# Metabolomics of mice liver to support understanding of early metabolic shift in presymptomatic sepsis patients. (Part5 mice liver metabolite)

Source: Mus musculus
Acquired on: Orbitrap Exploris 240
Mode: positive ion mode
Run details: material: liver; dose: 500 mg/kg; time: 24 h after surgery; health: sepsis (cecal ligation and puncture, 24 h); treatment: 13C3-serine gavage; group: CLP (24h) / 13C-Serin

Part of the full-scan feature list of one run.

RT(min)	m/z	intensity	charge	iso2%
1.25	161.128	2.3e5	-	-
1.27	105.104	6.7e5	-	-
1.27	310.113	2.2e5	-	-
1.28	257.147	1.5e6	-	-
1.28	219.170	3.2e5	-	-
1.28	156.042	3.0e5	-	-
1.28	140.068	2.7e5	-	-
1.28	205.082	2.7e5	-	-
1.28	132.102	2.1e5	-	-
1.29	159.076	1.3e6	-	-
1.29	176.103	1.2e6	-	-
1.30	117.959	1.4e6	-	-
1.30	363.235	1.0e6	-	-
1.30	89.964	5.3e5	-	-
1.30	207.097	3.7e5	-	-
1.30	233.063	3.6e5	-	-
1.30	74.024	2.8e5	-	-
1.30	149.027	2.6e5	-	-
1.30	75.026	2.4e5	-	-
1.31	168.087	9.5e5	-	-
1.31	262.103	4.5e5	-	-
1.31	146.081	4.0e5	-	-
1.31	150.076	2.8e5	-	-
1.31	164.128	2.1e5	-	-
1.31	186.087	2.1e5	-	-
1.32	198.089	1.6e6	-	-
1.32	186.076	1.4e6	1	-
1.32	260.053	1.3e6	1	-
1.32	465.169	5.3e5	-	-
1.32	144.066	2.6e5	-	-
1.33	126.055	1.9e6	1	-
1.33	222.097	1.3e6	1	-
1.33	184.073	1.1e6	1	-
1.33	177.087	1.0e6	-	-
1.33	147.076	5.8e5	-	-
1.33	138.055	4.5e5	-	-
1.33	168.066	4.4e5	-	-
1.33	201.087	2.5e5	-	-
1.34	90.055	4.8e5	-	-
1.34	370.074	4.8e5	-	-
1.36	144.102	9.3e5	-	-
1.36	69.034	9.0e5	-	-
1.36	276.167	8.0e5	-	-
1.36	116.045	3.7e5	-	-
1.36	303.177	3.0e5	-	-
1.37	290.146	2.3e5	-	-
1.38	69.137	8.4e5	-	-
1.38	172.166	6.0e5	-	-
1.38	89.964	5.1e5	-	-
1.38	191.102	4.0e5	-	-
1.38	168.044	3.8e5	-	-
1.38	111.148	3.4e5	-	-
1.38	134.961	2.1e5	-	-
1.39	85.028	1.8e6	-	-
1.39	163.110	1.5e6	-	-
1.39	69.045	7.0e5	-	-
1.39	203.086	6.1e5	-	-
1.39	279.191	6.0e5	-	-
1.39	275.135	3.1e5	-	-
1.40	560.079	4.0e5	-	-
1.40	88.076	3.0e5	-	-
1.40	245.077	2.9e5	-	-
1.40	263.087	2.5e5	-	-
1.40	177.956	2.3e5	-	-
1.41	262.085	2.3e5	-	-
1.43	117.959	1.5e6	-	-
1.43	138.055	7.2e5	-	-
1.43	235.092	4.9e5	-	-
1.43	73.969	4.5e5	-	-
1.44	304.161	9.5e5	1	-
1.45	222.097	1.3e6	1	-
1.45	221.113	4.7e5	-	-
1.45	248.124	3.6e5	-	-
1.45	205.082	2.5e5	-	-
1.45	278.128	2.4e5	-	-
1.45	382.182	2.3e5	-	-
1.46	161.092	1.1e6	-	-
1.46	98.060	9.8e5	-	-
1.46	215.995	7.6e5	-	-
1.46	331.059	4.7e5	-	-
1.46	231.134	4.1e5	-	-
1.46	285.053	3.4e5	-	-
1.46	262.001	3.0e5	-	-
1.46	357.123	2.5e5	-	-
1.46	138.052	2.3e5	-	-
1.47	175.071	5.9e5	-	-
1.48	249.063	3.9e5	-	-
1.48	120.066	3.7e5	-	-
1.49	173.042	6.3e5	-	-
1.49	465.169	5.1e5	1	-
1.49	168.087	3.4e5	-	-
1.49	115.087	2.3e5	-	-
1.49	150.076	2.0e5	-	-
1.51	176.128	1.6e6	-	-
1.51	168.066	1.0e6	-	-
1.51	260.053	5.6e5	1	10
1.53	269.117	4.8e5	-	-
1.53	102.055	4.6e5	-	-
1.53	286.114	3.7e5	-	-
1.53	192.123	2.5e5	-	-
1.54	147.076	1.7e6	-	-
1.54	405.198	9.4e5	-	-
1.54	100.076	7.1e5	-	-
1.54	218.150	7.1e5	-	-
1.54	87.044	6.5e5	-	-
1.54	133.074	6.3e5	-	-
1.54	134.027	5.5e5	-	-
1.54	430.107	5.4e5	-	-
1.54	161.092	5.2e5	-	-
1.54	162.956	4.9e5	-	-
1.54	188.128	4.9e5	-	-
1.54	227.114	4.4e5	-	-
1.54	252.163	3.6e5	-	-
1.54	322.154	3.5e5	-	-
1.54	481.014	3.4e5	-	-
1.54	203.103	3.1e5	-	-
1.54	98.060	2.9e5	-	-
1.54	252.144	2.9e5	-	-
1.54	74.096	2.6e5	-	-
1.54	163.940	2.5e5	-	-
1.54	187.071	2.3e5	-	-
1.54	305.146	2.1e5	-	-
1.54	196.064	2.0e5	-	-
1.55	201.087	1.7e6	1	-
1.55	219.098	1.6e6	-	-
1.55	249.108	1.3e6	-	-
1.55	244.166	1.2e6	-	-
1.55	218.114	9.7e5	1	15
1.55	143.082	9.0e5	-	-
1.55	276.119	8.0e5	-	-
1.55	317.193	7.5e5	-	-
1.55	362.167	6.9e5	-	-
1.55	267.101	6.4e5	-	-
1.55	200.103	6.0e5	1	-
1.55	404.226	5.7e5	-	-
1.55	104.071	5.6e5	-	-
1.55	298.151	4.9e5	-	-
1.55	328.162	4.8e5	-	-
1.55	148.060	4.5e5	-	-
1.55	319.198	3.9e5	-	-
1.55	333.188	2.9e5	-	-
1.55	157.061	2.3e5	-	-
1.55	173.092	2.3e5	-	-
1.55	374.215	2.3e5	-	-
1.56	255.145	1.0e6	1	-
1.56	90.055	5.8e5	1	-
1.56	244.129	2.1e5	-	-
1.57	169.097	2.8e5	1	-
1.60	237.090	6.9e5	1	-
1.60	459.184	4.8e5	-	-
1.61	277.103	8.7e5	1	-
1.61	132.102	6.7e5	-	-
1.61	259.092	6.6e5	1	-
1.61	521.106	4.8e5	1	56
1.61	260.124	4.7e5	-	-
1.61	292.018	3.2e5	1	47
1.61	252.078	2.4e5	-	-
1.62	246.091	2.7e5	1	-
1.63	144.066	2.0e6	1	-
1.63	84.044	4.0e5	-	-
1.66	217.118	4.9e5	1	-
1.67	288.228	5.3e5	1	-
1.67	217.068	2.0e5	-	-
1.68	188.115	3.5e5	2	-
1.68	375.224	2.6e5	1	-
1.69	260.172	3.2e5	1	-
1.71	89.964	6.3e5	1	-
1.72	74.096	1.6e6	1	-
1.72	141.066	1.2e6	1	-
1.72	189.123	5.3e5	1	-
1.72	80.049	5.1e5	-	-
1.72	248.113	3.2e5	1	-
1.72	190.144	3.1e5	1	-
1.72	248.160	1.9e5	-	-
1.73	73.969	3.1e5	-	-
1.75	302.067	5.1e5	-	-
1.75	204.147	4.8e5	-	-
1.77	80.049	9.5e5	-	-
1.77	198.087	9.0e5	1	-
1.77	281.107	3.0e5	-	-
1.78	187.108	1.4e6	1	-
1.78	232.129	1.0e6	1	-
1.78	89.964	5.3e5	-	-
1.78	317.193	4.0e5	-	-
1.78	147.076	2.9e5	-	-
1.78	90.055	2.5e5	-	-
1.78	179.128	2.4e5	2	-
1.79	72.080	5.2e5	-	-
1.79	360.224	4.2e5	-	-
1.79	263.106	4.1e5	1	-
1.79	187.629	4.0e5	-	-
1.79	173.092	2.2e5	-	-
1.79	260.124	2.0e5	-	-
1.80	278.117	1.0e6	-	-
1.80	374.251	2.7e5	-	-
1.81	253.129	9.1e5	1	-
1.82	119.090	1.1e6	1	-
1.82	218.011	8.7e5	-	-
1.82	289.085	7.7e5	-	-
1.82	406.163	6.7e5	-	-
